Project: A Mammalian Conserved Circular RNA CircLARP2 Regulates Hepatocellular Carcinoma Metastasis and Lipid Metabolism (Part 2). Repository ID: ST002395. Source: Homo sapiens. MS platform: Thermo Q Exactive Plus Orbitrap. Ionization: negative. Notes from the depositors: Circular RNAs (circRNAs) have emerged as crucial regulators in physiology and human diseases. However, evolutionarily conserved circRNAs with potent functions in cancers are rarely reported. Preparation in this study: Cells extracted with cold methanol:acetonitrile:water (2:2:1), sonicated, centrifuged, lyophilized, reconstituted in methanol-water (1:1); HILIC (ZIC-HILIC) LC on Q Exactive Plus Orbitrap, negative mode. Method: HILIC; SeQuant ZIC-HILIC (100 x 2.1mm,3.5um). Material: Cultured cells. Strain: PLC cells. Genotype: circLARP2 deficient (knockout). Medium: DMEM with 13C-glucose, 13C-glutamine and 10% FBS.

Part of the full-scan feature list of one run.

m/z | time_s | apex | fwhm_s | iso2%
321.904 | 828 | 3.6e5 | 7 | -
309.861 | 828 | 2.4e5 | 3 | -
101.952 | 828 | 1.8e5 | 3 | -
845.568 | 828 | 1.6e5 | 6 | -
311.934 | 828 | 1.5e5 | 8 | -
576.864 | 829 | 4.8e5 | 6 | -
125.884 | 829 | 2.0e5 | 5 | -
387.877 | 829 | 1.8e5 | 4 | -
127.881 | 829 | 1.5e5 | 6 | -
296.881 | 829 | 2.0e5 | 8 | -
861.552 | 829 | 4.6e5 | 5 | -
865.565 | 829 | 4.5e5 | 6 | -
835.534 | 829 | 2.7e5 | 7 | -
848.578 | 829 | 2.6e5 | 7 | -
847.575 | 829 | 2.6e5 | 5 | -
883.536 | 829 | 2.3e5 | 7 | -
852.592 | 829 | 2.2e5 | 4 | -
875.598 | 829 | 2.1e5 | 6 | -
860.531 | 829 | 2.0e5 | 6 | -
867.572 | 829 | 1.8e5 | 5 | -
840.552 | 829 | 1.8e5 | 6 | -
844.565 | 829 | 1.7e5 | 7 | -
870.579 | 829 | 1.5e5 | 6 | -
869.578 | 829 | 1.5e5 | 5 | -
871.583 | 830 | 1.6e5 | 5 | -
446.906 | 830 | 4.4e5 | 5 | -
524.850 | 830 | 1.5e5 | 8 | -
166.994 | 830 | 5.1e5 | 3 | -
838.544 | 830 | 3.5e5 | 6 | -
136.872 | 830 | 2.4e5 | 3 | -
836.539 | 830 | 2.3e5 | 7 | -
514.893 | 830 | 2.3e5 | 5 | -
849.582 | 830 | 1.8e5 | 6 | -
127.873 | 830 | 1.8e5 | 8 | -
134.875 | 830 | 1.8e5 | 3 | -
768.541 | 830 | 1.7e5 | 7 | -
644.851 | 830 | 1.7e5 | 6 | -
857.519 | 830 | 1.4e5 | 4 | -
592.838 | 830 | 1.4e5 | 7 | -
837.542 | 831 | 2.4e5 | 6 | -
